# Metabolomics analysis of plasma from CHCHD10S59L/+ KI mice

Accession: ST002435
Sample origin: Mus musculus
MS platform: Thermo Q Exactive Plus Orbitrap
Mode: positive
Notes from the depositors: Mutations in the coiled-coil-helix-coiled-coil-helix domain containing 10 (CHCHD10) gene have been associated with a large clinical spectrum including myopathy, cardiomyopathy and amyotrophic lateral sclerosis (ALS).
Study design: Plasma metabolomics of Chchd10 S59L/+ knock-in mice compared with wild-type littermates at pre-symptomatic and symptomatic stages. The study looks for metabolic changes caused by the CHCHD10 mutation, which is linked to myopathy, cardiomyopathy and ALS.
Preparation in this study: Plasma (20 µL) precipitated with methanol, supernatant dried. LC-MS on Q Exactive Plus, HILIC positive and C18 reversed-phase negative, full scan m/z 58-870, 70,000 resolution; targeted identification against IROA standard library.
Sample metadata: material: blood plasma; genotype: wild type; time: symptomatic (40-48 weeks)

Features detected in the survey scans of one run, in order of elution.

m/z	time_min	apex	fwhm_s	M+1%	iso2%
261.049	2.74	1.7e6	15	-	-
212.067	2.75	1.9e6	6	10	-
261.145	2.75	1.4e6	7	12	-
234.098	2.76	7.0e5	13	-	-
276.109	2.76	1.1e6	11	-	-
258.207	2.76	5.1e5	16	-	-
294.119	2.77	2.7e6	18	12	-
205.083	2.77	1.4e6	15	9	-
184.097	2.77	1.4e6	10	-	-
257.114	2.77	7.5e5	19	-	-
154.054	2.77	7.2e5	9	-	-
216.087	2.77	1.1e6	7	-	-
160.097	2.77	9.0e5	17	-	-
268.151	2.77	8.7e5	11	-	-
226.144	2.77	3.1e6	52	-	-
445.179	2.77	8.4e5	5	-	-
226.155	2.78	5.7e5	15	-	-
106.051	2.82	5.2e5	6	-	-
402.173	2.82	3.1e6	2	14	-
527.851	2.82	1.3e6	1	34	-
494.813	2.82	1.0e6	1	-	-
504.835	2.82	9.6e5	2	-	-
486.824	2.82	9.3e5	1	-	-
60.045	2.82	8.2e5	29	-	-
324.130	2.82	8.0e5	4	-	-
471.797	2.82	5.6e5	2	-	-
364.123	2.82	2.0e6	2	13	-
170.082	2.82	6.2e5	7	-	-
209.103	2.83	1.2e6	11	-	-
135.085	2.83	5.2e5	12	-	-
516.301	2.83	3.1e6	7	29	-
498.290	2.83	3.0e6	7	29	-
480.279	2.83	2.6e6	7	24	-
462.269	2.83	1.9e6	7	27	-
148.061	2.83	6.1e5	6	-	-
242.076	2.84	3.3e6	29	15	-
281.151	2.85	3.4e6	9	14	-
284.161	2.85	8.1e5	15	-	-
275.161	2.86	2.8e6	9	-	-
236.114	2.86	1.2e6	11	-	-
289.140	2.86	5.5e5	6	-	-
136.112	2.86	5.9e5	35	-	-
125.016	2.86	5.2e5	27	-	-
195.058	2.87	9.7e5	29	-	-
221.118	2.87	5.7e5	19	-	-
127.073	2.88	1.1e6	18	-	-
140.054	2.88	8.0e5	12	-	-
200.092	2.88	5.1e5	15	-	-
205.069	2.89	2.9e6	10	-	-
325.213	2.89	7.5e5	16	-	-
262.177	2.89	6.7e5	8	-	-
177.047	2.89	5.5e5	26	-	-
446.249	2.89	8.9e5	28	32	-
238.144	2.90	2.8e6	19	18	-
112.076	2.90	1.7e6	9	-	-
371.229	2.90	1.4e6	18	-	-
240.097	2.90	1.3e6	12	-	-
172.153	2.90	1.2e6	22	-	-
262.119	2.90	8.9e5	18	-	-
199.108	2.90	8.0e5	8	-	-
197.129	2.90	9.5e5	22	-	-
285.099	2.90	7.2e5	10	-	-
150.055	2.91	8.5e5	16	-	-
175.108	2.91	5.2e5	10	-	-
215.159	2.92	1.2e6	21	-	-
274.188	2.92	1.0e6	21	-	-
258.109	2.92	1.8e6	16	-	-
390.154	2.92	9.6e5	15	-	-
209.118	2.93	6.0e5	52	-	-
203.053	2.94	8.9e5	2	-	-
269.150	2.94	5.6e5	8	-	-
245.093	2.94	5.4e5	9	-	-
130.062	2.94	1.7e6	17	-	-
189.087	2.94	8.5e5	1	-	-
527.851	2.94	9.9e5	1	36	-
494.813	2.94	9.0e5	2	-	-
504.835	2.94	8.2e5	1	-	-
486.824	2.94	7.1e5	1	-	-
340.125	2.94	6.2e5	2	-	-
471.797	2.94	5.9e5	2	-	-
364.122	2.95	3.2e6	14	13	-
141.959	2.95	5.2e5	64	-	-
208.134	2.95	1.1e6	29	-	-
380.097	2.95	7.3e5	8	-	-
255.135	2.96	6.8e5	8	-	-
531.277	2.97	8.3e5	11	-	-
173.118	2.97	6.1e5	53	-	-
230.176	2.97	5.2e5	28	-	-
316.176	2.97	8.4e5	24	-	-
159.077	2.98	7.5e5	8	-	-
191.107	2.99	1.8e6	53	-	-
262.144	2.99	6.9e5	19	19	-
305.208	2.99	6.2e5	7	-	-
311.197	2.99	1.7e6	29	19	-
397.256	2.99	1.4e6	11	20	-
334.187	2.99	1.3e6	18	-	-
203.103	2.99	9.8e5	9	-	-
225.160	2.99	8.5e5	51	-	-
188.056	2.99	6.8e5	5	-	-
414.133	2.99	5.8e5	34	-	-
298.166	3.00	1.3e6	20	-	-
280.155	3.00	9.6e5	22	-	-
196.134	3.01	5.6e5	22	-	-
219.113	3.01	5.8e5	9	-	-
182.986	3.03	9.0e5	54	-	-
211.108	3.03	7.8e5	18	-	-
360.157	3.03	7.5e5	19	-	-
347.125	3.05	8.4e5	16	-	-
353.208	3.05	6.0e5	15	-	-
191.054	3.05	6.9e5	8	-	-
188.071	3.05	5.3e5	35	-	-
211.047	3.06	5.8e5	7	-	-
171.077	3.07	1.4e6	7	10	-
215.123	3.07	7.0e5	8	-	-
254.139	3.07	8.2e5	14	-	-
296.170	3.08	1.3e6	17	13	-
238.094	3.08	7.9e5	6	-	-
341.101	3.08	5.7e5	7	-	-
166.087	3.08	9.7e5	42	-	-
283.166	3.08	7.5e5	12	-	-
120.081	3.09	6.1e5	18	-	-
202.108	3.10	1.6e6	14	16	-
152.071	3.10	9.3e5	9	-	-
253.117	3.10	6.7e5	5	-	-
272.150	3.11	5.9e5	16	-	-
301.177	3.11	5.2e5	17	-	-
282.132	3.11	5.1e5	13	-	-
213.124	3.11	8.8e5	9	-	-
154.087	3.11	5.5e5	8	-	-
84.082	3.11	5.1e5	10	-	-
402.114	3.13	7.1e5	16	-	-
126.092	3.13	6.7e5	7	-	-
242.139	3.14	3.0e6	16	14	-
400.117	3.14	2.4e6	19	-	-
260.150	3.15	1.2e6	15	-	-
202.071	3.16	1.0e6	6	-	-
595.284	3.16	1.3e6	5	26	-
198.124	3.17	5.1e5	12	-	-
285.218	3.19	5.8e5	38	-	-
88.076	3.21	1.7e6	37	-	-
413.143	3.21	5.6e5	10	-	-
363.152	3.22	1.2e6	8	-	-
240.097	3.22	2.5e6	6	16	-
305.133	3.23	6.8e5	19	29	-
239.103	3.23	1.2e6	7	-	-
95.025	3.25	8.4e5	7	-	-
424.282	3.25	2.0e6	14	-	-
112.039	3.26	6.7e5	3	-	-
224.113	3.26	9.6e5	16	-	-
433.285	3.27	1.2e6	19	-	-
88.076	3.28	1.6e6	7	-	-
139.051	3.31	1.5e6	2	-	-
188.129	3.31	9.7e5	1	-	-
137.046	3.31	7.0e5	2	-	-
144.983	3.31	5.6e5	4	-	-
189.087	3.31	1.9e6	2	-	-
171.077	3.31	1.6e6	2	-	-
173.093	3.31	1.5e6	2	-	-
113.048	3.31	1.2e6	12	-	-
330.203	3.31	1.1e6	2	17	-
95.025	3.31	1.0e6	13	-	-
153.066	3.31	9.3e5	2	-	-
111.056	3.31	7.6e5	2	-	-
203.103	3.31	6.3e5	2	-	-
231.098	3.31	5.3e5	2	-	-
180.087	3.32	3.8e6	2	7	-
527.851	3.32	1.1e6	2	31	-
494.813	3.32	1.0e6	2	16	-
321.130	3.32	8.3e5	1	-	-
97.029	3.32	7.8e5	2	-	-
127.039	3.32	6.3e5	3	-	-
337.125	3.32	5.3e5	2	-	-
340.125	3.32	5.0e5	2	-	-
471.797	3.32	9.9e5	2	-	-
253.101	3.33	1.0e6	22	-	-
504.835	3.33	7.7e5	2	38	-
486.824	3.33	6.3e5	2	-	-
112.063	3.34	6.3e5	5	-	-
199.064	3.34	5.2e5	11	-	-
210.077	3.34	5.0e5	13	-	-
384.116	3.35	2.2e6	9	-	-
142.087	3.36	7.1e5	6	-	-
157.134	3.36	5.5e5	17	-	-
124.076	3.36	6.5e5	7	-	-
200.140	3.37	7.5e5	15	-	-
113.048	3.39	1.0e6	1	-	-
501.195	3.39	6.5e5	7	-	-
256.092	3.39	6.2e5	41	-	-
441.192	3.39	6.0e5	17	-	-
152.107	3.39	5.0e5	19	-	-
184.072	3.40	2.4e6	7	-	-
456.194	3.41	1.2e6	13	-	-
258.109	3.41	7.7e5	18	-	-
355.137	3.42	3.2e6	6	14	-
195.077	3.42	2.7e6	6	9	-
258.171	3.42	2.6e6	30	14	-
485.200	3.42	8.3e5	7	-	-
188.092	3.42	1.8e6	7	-	-
88.076	3.43	1.7e6	10	7	-
113.048	3.43	9.0e5	5	-	-
